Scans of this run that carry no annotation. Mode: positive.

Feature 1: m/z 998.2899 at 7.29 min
strong (>30%): 355.0690 371.1001 429.0875 445.1190 503.1065 963.2463 998.2820
medium (5-30%): 221.0845 223.0634 266.9989 281.0511 297.0822 299.0612 341.0177 359.0278 415.0366 519.1371 593.1531 725.1589 947.2120
weak (<5%): 741.1922 995.0721

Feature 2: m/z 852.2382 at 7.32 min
strong (>30%): 355.0688 371.1007 852.2418
medium (5-30%): 184.0727 281.0500 429.0869 445.1160 445.1356 650.5671 650.5855 650.6008 774.5590 774.5938 833.6498
weak (<5%): 185.0744 285.0120 299.0646 341.0197 357.0662 359.0373 373.1050 415.0389

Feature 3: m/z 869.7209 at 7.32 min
strong (>30%): 811.6682
medium (5-30%): 184.0740 869.7185

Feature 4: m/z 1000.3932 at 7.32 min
strong (>30%): 281.0522 355.0712 356.0721 357.0691 371.1026 372.1044 373.1011 429.0898 430.0908 431.0883 445.1208 446.1221 447.1203 505.1077 965.2521
medium (5-30%): 282.0528 341.0186 342.0196 343.0165 503.1087 504.1097 521.1364

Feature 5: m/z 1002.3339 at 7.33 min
strong (>30%): 355.0706 356.0710 357.0695 371.1023 372.1027 373.1003 431.0880 447.1188 967.2484
medium (5-30%): 281.0516 343.0163 358.0692 374.1007 429.0891 430.0901 432.0881 433.0846 445.1222 446.1208 448.1182 449.1184 505.1080

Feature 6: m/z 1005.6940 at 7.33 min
strong (>30%): 811.6686
medium (5-30%): 184.0739 1005.6946

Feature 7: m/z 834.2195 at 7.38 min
strong (>30%): 355.0699 371.1010 429.0880 445.1195 834.2161
medium (5-30%): 223.0636 266.9991 281.0511 297.0822 299.0611 341.0180 503.1057 519.1374
weak (<5%): 359.0269 447.0984 774.5751

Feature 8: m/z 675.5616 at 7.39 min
strong (>30%): 59.0633 675.5674
weak (<5%): 184.0658 598.4503 624.7813

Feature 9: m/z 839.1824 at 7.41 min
strong (>30%): 184.0735
medium (5-30%): 343.0198 344.0136 355.0702 356.0712 357.0682 358.0672 359.0699 371.1057 372.1034 373.0985 374.1006 375.0963 430.0918 431.0878 432.0865 433.0852 434.0843 447.1168 448.1234 449.1179 450.1142

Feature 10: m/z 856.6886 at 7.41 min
strong (>30%): 796.6428 798.6346
medium (5-30%): 184.0733 737.5654
weak (<5%): 613.5718 797.6118

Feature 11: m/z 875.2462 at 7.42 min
strong (>30%): 875.2481
medium (5-30%): 59.0632
weak (<5%): 184.0724 816.6325

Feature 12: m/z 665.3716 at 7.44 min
strong (>30%): 567.2628 623.3287 665.3674
medium (5-30%): 159.0816 215.1418 223.0534 241.0597 259.0779 271.2036 279.1158 297.1196 305.0339 315.1353 335.1771 361.0909 485.2779 511.1945 511.2120
weak (<5%): 177.0874 215.0823 353.1880 605.3239

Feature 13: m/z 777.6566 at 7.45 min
strong (>30%): 777.6478
medium (5-30%): 184.0734
weak (<5%): 185.0766 186.0781 281.0560 299.0742 342.0202 343.0066 355.0698 356.0704 357.0650 358.0695 371.0995 372.1078 373.1008 374.1030 431.0841 445.1215 446.1159 448.1186 734.4915 734.5156

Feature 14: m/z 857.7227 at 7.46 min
strong (>30%): 799.6646
medium (5-30%): 184.0731 857.7151
weak (<5%): 797.6463

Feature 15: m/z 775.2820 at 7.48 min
strong (>30%): 184.0736
medium (5-30%): 185.0766 355.0700 356.0710
weak (<5%): 125.0006 371.1023 372.1013

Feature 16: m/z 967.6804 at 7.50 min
strong (>30%): 773.6457 967.6683
medium (5-30%): 184.0738
weak (<5%): 772.6151

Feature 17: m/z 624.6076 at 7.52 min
strong (>30%): 624.6044
medium (5-30%): 59.0630 548.5181 589.5068
weak (<5%): 236.2393 339.2946 463.3608 551.3214 588.5073 606.5652 606.5965 607.3846

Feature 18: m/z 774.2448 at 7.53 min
strong (>30%): 184.0731
medium (5-30%): 371.0981 774.2544
weak (<5%): 125.0002 185.0750 355.0659

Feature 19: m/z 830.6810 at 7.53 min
strong (>30%): 772.6185
medium (5-30%): 184.0726

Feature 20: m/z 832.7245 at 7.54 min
strong (>30%): 774.6352
medium (5-30%): 184.0731

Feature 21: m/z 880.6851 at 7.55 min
strong (>30%): 822.6367
medium (5-30%): 184.0723 763.5904
weak (<5%): 464.3394 639.5903 798.5508 821.6475

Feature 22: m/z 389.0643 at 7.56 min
strong (>30%): 195.0368
medium (5-30%): 116.9680 371.0564
weak (<5%): 134.9775

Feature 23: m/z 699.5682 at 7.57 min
strong (>30%): 579.5257 601.5200
medium (5-30%): 59.0628 429.3814 639.1788 657.1707
weak (<5%): 195.0358 217.0205

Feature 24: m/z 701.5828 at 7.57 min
strong (>30%): 701.5745
medium (5-30%): 59.0631
weak (<5%): 184.0713 195.0418 342.0248 356.0629 371.1001 384.3436 586.4525 603.5315 641.3286 643.2958

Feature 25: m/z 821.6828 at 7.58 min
strong (>30%): 638.5825 762.5745

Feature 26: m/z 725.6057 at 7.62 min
strong (>30%): 59.0629 667.2424
medium (5-30%): 337.2598 429.3682 596.3508 652.4163 665.4659 666.4706 666.5033
weak (<5%): 59.0896 355.0932 429.3799 468.3750 473.1703 611.1777 665.4990 708.4765 708.4934

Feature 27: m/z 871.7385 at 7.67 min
strong (>30%): 813.6829
medium (5-30%): 184.0736 871.7363

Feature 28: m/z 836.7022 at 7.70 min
strong (>30%): 653.6013 777.5936
medium (5-30%): 652.5988 776.5947

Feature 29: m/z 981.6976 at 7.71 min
strong (>30%): 787.6659
medium (5-30%): 184.0723 981.6941

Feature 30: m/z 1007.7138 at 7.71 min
strong (>30%): 813.6804
medium (5-30%): 184.0718 1007.7095

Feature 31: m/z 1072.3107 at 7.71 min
strong (>30%): 355.0682 371.0993 429.0866 445.1181 503.1057 1037.2661 1072.3013
medium (5-30%): 221.0832 223.0624 266.9978 281.0503 297.0813 299.0611 341.0169 359.0273 415.0351 519.1369 577.1238 1021.2325
weak (<5%): 799.1783 815.2081 1068.8506

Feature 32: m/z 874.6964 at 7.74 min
strong (>30%): 184.0733 816.6469
medium (5-30%): 815.5820
weak (<5%): 441.2834

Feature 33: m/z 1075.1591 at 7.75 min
strong (>30%): 355.0704 356.0711 357.0687 371.1018 372.1027 373.0999 429.0886 430.0895 445.1200 446.1207 447.1179 1040.2692
medium (5-30%): 281.0512 341.0182 358.0680 374.0992 431.0870 432.0875 448.1194 503.1065 504.1081 505.1045

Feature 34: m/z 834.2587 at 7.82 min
strong (>30%): 355.0739 371.1024 429.0858 445.1183 804.6266
medium (5-30%): 184.0715 266.9979 281.0550 299.0629 341.0196 519.1360 612.5978 613.6044 630.6075 631.6218 671.6447 727.1243 774.6273 776.6001 777.5812 832.6426 832.6696

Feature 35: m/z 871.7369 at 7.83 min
strong (>30%): 813.6837
medium (5-30%): 184.0735 871.7358

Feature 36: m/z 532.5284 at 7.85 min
strong (>30%): 151.0956 532.5317
medium (5-30%): 133.0856 319.2849 333.2943 347.3210 472.2756
weak (<5%): 89.0657 121.0646 151.8565 195.0360

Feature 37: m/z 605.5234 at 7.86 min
strong (>30%): 217.0172 411.0437 605.5222
medium (5-30%): 59.0624 223.0526 279.1061 279.1224 335.1761 541.4561 569.4487
weak (<5%): 59.0702 297.1306 335.1948 549.2622

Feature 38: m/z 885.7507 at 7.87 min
strong (>30%): 827.6904
medium (5-30%): 184.0726 652.5954 776.5939 885.7481

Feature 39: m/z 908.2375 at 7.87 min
strong (>30%): 355.0712 371.1023 445.1211 908.2374
medium (5-30%): 223.0637 266.9991 281.0522 297.0831 299.0626 341.0190 429.0899 503.1086 519.1392
weak (<5%): 285.0104 359.0298 415.0372 521.1170

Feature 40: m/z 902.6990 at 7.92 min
strong (>30%): 902.6960
medium (5-30%): 184.0726 844.6653
weak (<5%): 823.6686 840.6274 842.6602 843.6656 899.7902

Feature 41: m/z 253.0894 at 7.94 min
strong (>30%): 59.0629 116.9679 195.0353
medium (5-30%): 134.9779 253.0889
weak (<5%): 88.9379 114.9516 152.9904

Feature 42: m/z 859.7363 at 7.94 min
strong (>30%): 801.6826
medium (5-30%): 184.0731 859.7345

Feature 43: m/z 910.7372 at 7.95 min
strong (>30%): 355.0701 357.0674 371.1012 373.1002 852.6813
medium (5-30%): 184.0735 223.0642 266.9985 281.0506 283.0497 341.0193 342.0172 343.0159 356.0704 372.1027 429.0882 430.0896 431.0891 445.1198 446.1207 447.1185 910.7303

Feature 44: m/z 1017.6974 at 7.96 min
strong (>30%): 823.6641
medium (5-30%): 764.5952 1017.6934

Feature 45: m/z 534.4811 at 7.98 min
strong (>30%): 149.0587 167.0716 405.3381 461.3935 534.4871
medium (5-30%): 57.0719 107.0486 163.1161 405.3646 413.3180 415.0643 457.1396 517.4881

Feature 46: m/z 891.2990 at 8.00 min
strong (>30%): 891.2923
medium (5-30%): 59.0625 874.2480
weak (<5%): 184.0742 281.0511 358.0627 447.1099 823.6600 824.3366 824.6595 831.6586 832.6866 832.7090 839.1541 858.1876 860.1547 874.2081 874.2833

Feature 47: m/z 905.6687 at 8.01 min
strong (>30%): 823.6657 905.6706
medium (5-30%): 640.5987 764.5901

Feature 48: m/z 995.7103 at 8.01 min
strong (>30%): 801.6830
medium (5-30%): 184.0740 995.7106

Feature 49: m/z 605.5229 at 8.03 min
strong (>30%): 217.0180 411.0476 605.5173
medium (5-30%): 59.0658 223.0531 271.2044 279.1168 335.1760 343.0846 393.0313 563.4594
weak (<5%): 195.1293 211.0599 517.4649 549.2487

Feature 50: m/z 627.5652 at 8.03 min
strong (>30%): 59.0631 592.5334 609.6140 617.5055
medium (5-30%): 237.0737 239.0040 355.0752 585.3188
weak (<5%): 195.0360

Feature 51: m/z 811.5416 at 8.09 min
strong (>30%): 217.0152 617.5126 631.6242 793.6771 811.5361
medium (5-30%): 184.0712 262.2534 263.2569 613.6159 617.1781 617.5588 630.6203 649.6373 749.4774 792.6581
weak (<5%): 264.2718 616.1661

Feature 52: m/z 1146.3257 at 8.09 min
strong (>30%): 355.0697 371.1014 429.0883 445.1202 1111.2898 1146.3245
medium (5-30%): 281.0510 297.0826 341.0182 503.1077 519.1386 577.1258 1095.2576
weak (<5%): 221.0843 223.0630 266.9989 299.0616 359.0291 415.0371 651.1451 889.2309 1142.6346

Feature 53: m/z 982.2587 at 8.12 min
strong (>30%): 982.2573
medium (5-30%): 355.0700 371.1006 429.0873 445.1195
weak (<5%): 223.0644 267.0016 281.0515 297.0827 299.0628 341.0178 359.0295 415.0375 503.1048 519.1356 593.1545

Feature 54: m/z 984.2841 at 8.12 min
strong (>30%): 281.0520 355.0697 356.0689 357.0688 371.1006 372.1031 373.0996 429.0925 445.1194 446.1206 447.1172
medium (5-30%): 266.9994 282.0507 283.0487 341.0212 343.0157 359.0267 430.0899 431.0879 504.1086 505.1062 519.1336

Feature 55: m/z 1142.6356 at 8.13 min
strong (>30%): 826.6852 837.6806 1142.6423
medium (5-30%): 643.5187 778.6061 822.7012 825.6820 832.1744 838.6807 1107.3098

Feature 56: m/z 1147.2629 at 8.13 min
strong (>30%): 355.0700 356.0700 371.1013 372.1019 429.0884 430.0898 445.1204 446.1210 1112.2886
medium (5-30%): 221.0841 266.9987 281.0513 282.0525 297.0826 341.0179 342.0177 503.1069 504.1071 519.1382 520.1384 1096.2585 1143.6296

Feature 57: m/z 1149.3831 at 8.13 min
strong (>30%): 355.0693 356.0704 371.1007 372.1019 429.0874 430.0894 1114.2861
medium (5-30%): 281.0501 341.0175 357.0681 358.0680 373.0995 374.0999 431.0864 432.0868 445.1195 446.1205 447.1163 448.1164 503.1077 504.1054 505.1064

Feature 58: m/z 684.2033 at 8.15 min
strong (>30%): 341.0184 429.0891 684.2017
medium (5-30%): 221.0844 281.0511 355.0703 359.0291 400.9847
weak (<5%): 73.0481 147.0656 207.0319 225.0425 266.9993 295.1031 324.9865 475.0052 489.0564

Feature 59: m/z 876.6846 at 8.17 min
strong (>30%): 876.6832
medium (5-30%): 184.0728 818.7056
weak (<5%): 185.0763 817.6128 817.7044 838.6799 846.6716

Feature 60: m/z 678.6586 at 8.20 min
strong (>30%): 678.6515
medium (5-30%): 59.0623 379.2834 381.2920 381.3012 383.3252 407.3167 580.5396 601.5114
weak (<5%): 93.0787 262.2531 263.2267 264.2717 545.4611 602.5862

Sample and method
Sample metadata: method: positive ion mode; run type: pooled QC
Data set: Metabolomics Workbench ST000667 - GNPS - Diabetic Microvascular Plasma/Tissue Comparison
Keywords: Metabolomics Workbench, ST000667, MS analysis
